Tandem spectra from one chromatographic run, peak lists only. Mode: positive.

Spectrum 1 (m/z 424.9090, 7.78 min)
m/z	Relative
408.289	19
407.225	100
406.238	20
405.214	64
395.241	7
389.280	24
387.215	8
379.275	8
367.132	7
365.222	6
353.183	8
338.195	14
337.210	39
335.183	20
325.173	8
311.199	8
309.202	10
291.241	6
283.096	10
267.134	7
229.147	8
215.181	11

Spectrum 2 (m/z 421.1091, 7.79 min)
m/z	Relative
404.280	21
403.218	100
402.247	16
401.216	44
393.255	12
391.227	10
385.219	18
363.183	14
361.243	13
351.134	18
347.209	12
339.151	10
333.177	16
323.150	11
322.177	21
321.141	72
307.135	28
305.161	22
291.152	10
281.149	12
279.147	13
265.153	10

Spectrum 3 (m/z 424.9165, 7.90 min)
m/z	Relative
408.238	21
407.255	94
406.231	30
405.224	100
389.235	12
387.282	18
377.271	13
367.177	13
365.230	14
353.176	16
347.200	10
337.252	21
336.188	16
335.191	69
325.169	11
323.233	10
319.155	10
313.200	10
309.167	10
285.204	10
281.157	11
267.243	13

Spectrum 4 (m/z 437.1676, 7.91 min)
m/z	Relative
420.237	33
419.225	100
418.231	21
417.209	32
401.187	18
399.201	9
392.208	9
391.214	28
379.206	13
377.253	7
361.169	9
349.197	8
333.096	8
321.126	13
309.191	9
307.131	8
305.167	8
283.134	8
281.149	8
279.083	11
207.147	12
165.183	10

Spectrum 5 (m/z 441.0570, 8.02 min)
m/z	Relative
424.228	31
423.266	92
422.245	34
421.267	100
406.245	13
405.239	45
404.227	16
403.290	29
393.251	16
391.225	9
387.221	10
369.239	11
355.135	8
351.193	8
325.187	11
323.213	10
309.214	10
293.135	10
281.151	10
265.169	9
263.202	9
225.094	10

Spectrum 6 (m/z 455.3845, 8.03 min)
m/z	Relative
439.209	23
438.176	26
437.238	100
436.196	48
421.282	5
420.169	7
419.210	43
418.193	14
409.193	8
401.116	7
392.203	9
391.202	15
361.269	6
359.252	5
324.098	5
313.144	6
309.157	6
295.126	7
289.165	7
283.169	6
263.151	5
231.123	7

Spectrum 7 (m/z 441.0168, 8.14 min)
m/z	Relative
439.127	8
424.218	20
423.281	100
422.264	24
421.205	68
406.258	11
405.289	23
404.282	5
403.240	19
393.181	9
385.263	6
351.181	7
335.187	6
325.211	7
323.208	5
291.175	5
283.209	6
281.164	7
267.123	5
225.117	5
207.124	9
165.132	7

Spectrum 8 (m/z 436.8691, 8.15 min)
m/z	Relative
420.251	31
419.221	100
418.195	17
417.206	48
409.206	10
407.124	9
401.193	19
399.186	7
391.257	22
389.222	7
367.137	11
349.150	15
339.153	11
337.102	7
321.113	16
307.152	9
303.123	11
283.194	8
279.097	8
269.045	12
229.097	16
207.163	50

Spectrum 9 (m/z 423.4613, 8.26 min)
m/z	Relative
407.193	22
406.277	23
405.230	100
404.208	25
395.318	9
388.262	6
387.268	23
381.256	8
378.287	7
377.269	11
353.144	7
347.266	10
337.231	9
335.162	13
311.181	8
297.212	8
283.160	7
281.151	7
267.151	8
259.039	6
165.201	9
163.143	8

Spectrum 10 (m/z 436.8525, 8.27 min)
m/z	Relative
420.232	26
419.217	100
418.242	18
417.223	48
409.177	11
407.219	7
401.270	17
399.197	7
391.263	16
375.255	10
373.284	8
367.174	10
365.164	7
361.164	8
349.135	12
337.138	10
321.151	12
319.159	10
307.175	8
281.133	9
279.094	9
265.162	7

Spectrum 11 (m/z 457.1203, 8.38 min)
m/z	Relative
440.299	26
439.233	90
438.233	36
437.225	100
422.169	11
421.233	30
420.172	7
419.230	44
411.282	9
410.184	7
409.239	10
401.270	7
393.225	16
391.213	12
341.195	6
313.161	6
307.181	7
299.175	9
283.144	6
281.125	6
269.185	6
267.169	7

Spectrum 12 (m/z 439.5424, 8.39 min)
m/z	Relative
423.261	52
422.239	35
421.230	100
420.191	43
419.181	13
405.197	21
404.264	8
403.233	43
393.272	9
363.203	10
351.114	10
335.235	8
333.130	8
307.184	11
304.095	14
303.086	16
295.175	9
291.170	10
283.185	11
282.209	9
281.107	10
269.235	12

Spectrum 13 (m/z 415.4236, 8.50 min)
m/z	Relative
398.196	4
397.139	10
296.060	6
295.791	3
295.072	45
281.178	3
279.960	2
279.050	6
277.050	10
259.067	5
247.075	8
246.869	4
228.993	2
187.074	2
151.006	5
133.090	19
127.058	8
120.103	8
119.095	100
117.086	3
115.064	3

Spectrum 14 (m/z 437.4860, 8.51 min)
m/z	Relative
421.249	25
420.198	17
419.223	61
407.238	8
403.204	7
402.184	9
401.248	14
393.275	7
391.169	9
377.207	12
365.195	8
319.112	7
317.115	8
315.019	8
305.063	8
304.063	22
303.066	100
291.221	14
273.060	8
207.103	20
189.037	7
165.158	21

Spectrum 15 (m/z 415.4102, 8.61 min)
m/z	Relative
398.025	3
397.145	13
296.044	4
295.061	38
279.136	4
278.066	2
277.859	3
277.084	18
258.994	3
247.077	4
246.779	2
228.963	2
216.980	2
151.104	3
145.051	2
133.065	14
127.081	17
120.153	8
119.128	100
117.090	3

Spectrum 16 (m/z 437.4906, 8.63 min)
m/z	Relative
421.234	100
420.247	12
419.199	47
418.180	33
403.201	19
402.207	8
401.246	9
393.227	24
391.191	18
365.203	11
333.135	10
309.148	9
305.116	9
303.076	43
297.112	8
295.073	13
285.162	14
283.168	29
263.109	9
221.192	10
207.120	10
165.198	10

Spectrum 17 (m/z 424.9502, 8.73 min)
m/z	Relative
408.265	23
407.274	100
406.260	18
405.240	42
389.220	12
387.221	9
383.258	5
382.195	5
381.176	12
380.299	5
379.260	18
377.295	5
353.193	6
347.224	10
337.208	9
335.190	7
319.219	8
309.181	6
299.221	9
297.211	7
295.146	5
227.161	4

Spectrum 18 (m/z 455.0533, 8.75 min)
m/z	Relative
438.199	36
437.210	100
436.233	17
435.240	43
420.209	9
419.214	21
418.307	7
417.200	8
409.185	9
407.264	9
399.067	6
391.190	6
343.144	16
321.157	6
299.103	6
293.141	7
279.158	5
241.200	8
240.229	23
238.105	7
231.169	6
223.125	7

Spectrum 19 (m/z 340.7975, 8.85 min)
m/z	Relative
337.022	3
325.178	3
323.083	7
322.196	5
321.208	14
313.037	3
305.054	3
295.128	3
284.994	3
279.170	3
270.178	4
228.084	3
206.030	3
200.189	100
198.151	5
187.212	7
186.241	62
185.202	5
176.178	2
149.053	3
137.147	2
100.084	3

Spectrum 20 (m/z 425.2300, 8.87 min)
m/z	Relative
408.262	32
407.252	100
406.231	37
405.248	86
389.247	14
387.223	17
381.199	9
379.242	12
377.243	9
355.165	7
353.130	9
349.219	7
337.181	11
335.164	9
325.175	7
323.249	7
293.127	7
283.180	11
281.125	7
267.230	10
265.129	9
229.059	10

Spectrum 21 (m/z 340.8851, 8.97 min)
m/z	Relative
331.914	3
326.022	3
323.115	6
322.111	4
321.140	8
318.309	3
317.367	3
316.686	2
313.086	2
311.304	3
305.190	4
298.976	3
269.089	4
201.157	6
200.197	36
198.143	3
187.193	4
186.217	100
185.190	2
184.062	2
155.154	12
144.022	2

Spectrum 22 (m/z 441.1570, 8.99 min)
m/z	Relative
424.264	20
423.228	62
422.287	15
421.256	39
406.258	27
405.253	100
403.282	14
393.207	6
387.216	6
383.100	7
369.166	6
353.161	7
339.176	5
335.138	11
309.140	5
301.164	8
283.199	6
281.133	6
215.168	26
211.141	6
207.122	6
173.116	5

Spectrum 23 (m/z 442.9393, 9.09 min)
m/z	Relative
426.312	24
425.251	89
424.238	24
423.267	48
408.290	29
407.292	100
406.272	10
405.247	35
397.282	11
390.235	11
389.231	21
355.196	11
353.189	12
337.179	17
335.184	5
319.236	6
309.173	7
261.156	9
247.083	13
233.114	6
215.139	7
163.211	7

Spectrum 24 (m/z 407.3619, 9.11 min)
m/z	Relative
390.272	26
389.235	99
388.205	28
380.202	15
379.261	39
378.297	17
371.205	25
370.186	10
364.207	16
349.185	12
338.106	13
337.175	100
336.138	14
335.158	11
320.191	13
319.141	47
309.128	21
301.144	16
291.241	15
283.195	19
267.122	13
265.133	12

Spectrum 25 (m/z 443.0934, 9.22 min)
m/z	Relative
426.242	15
425.267	68
424.258	38
423.275	100
408.247	8
407.254	29
406.250	11
405.265	32
395.201	6
389.252	9
383.139	5
381.224	7
377.215	7
355.174	7
353.211	8
338.242	6
335.267	7
325.175	6
301.102	7
285.129	5
283.143	7
263.100	6

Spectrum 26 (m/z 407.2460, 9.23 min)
m/z	Relative
390.213	22
389.233	100
388.231	17
387.203	39
379.259	25
363.193	17
349.186	12
347.181	9
337.182	30
335.207	22
331.209	9
321.204	12
319.176	20
309.137	17
305.182	9
295.111	9
291.132	10
283.139	10
281.231	13
279.184	11
267.128	10
265.139	14

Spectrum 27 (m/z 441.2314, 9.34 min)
m/z	Relative
424.273	50
423.213	98
422.248	27
421.247	56
405.229	43
387.239	45
339.195	21
321.090	54
317.133	26
305.170	19
303.145	34
299.153	33
293.174	43
291.095	29
289.208	21
263.102	100
261.135	33
253.078	26
245.131	30
237.120	25
235.096	65
221.155	40

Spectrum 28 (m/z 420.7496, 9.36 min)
m/z	Relative
404.186	8
403.235	100
402.231	9
401.232	18
385.227	16
375.216	9
347.138	8
345.179	13
343.178	8
333.194	17
331.106	8
321.188	13
315.180	10
305.133	13
303.142	8
289.103	12
281.178	23
279.144	12
277.163	16
263.137	10
239.115	8
237.113	13

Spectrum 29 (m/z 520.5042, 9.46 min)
m/z	Relative
504.270	6
503.257	19
502.303	100
408.211	4
185.061	6
184.081	90

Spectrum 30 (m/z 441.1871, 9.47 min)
m/z	Relative
424.296	32
423.272	100
422.246	45
421.247	91
407.273	12
406.252	17
405.236	40
403.257	26
395.262	20
393.255	11
387.190	12
379.170	10
353.126	12
335.043	11
323.161	10
321.158	12
307.131	16
283.162	12
281.181	12
269.129	11
263.131	15
229.105	11

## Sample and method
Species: Fungi
Mass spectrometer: amaZon X
Preparation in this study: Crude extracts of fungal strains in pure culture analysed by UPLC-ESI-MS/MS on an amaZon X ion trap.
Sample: method: UPLC-ESI-MS/MS, amaZon X; setting: root endosphere isolate; material: crude extract of pure fungal culture
Project: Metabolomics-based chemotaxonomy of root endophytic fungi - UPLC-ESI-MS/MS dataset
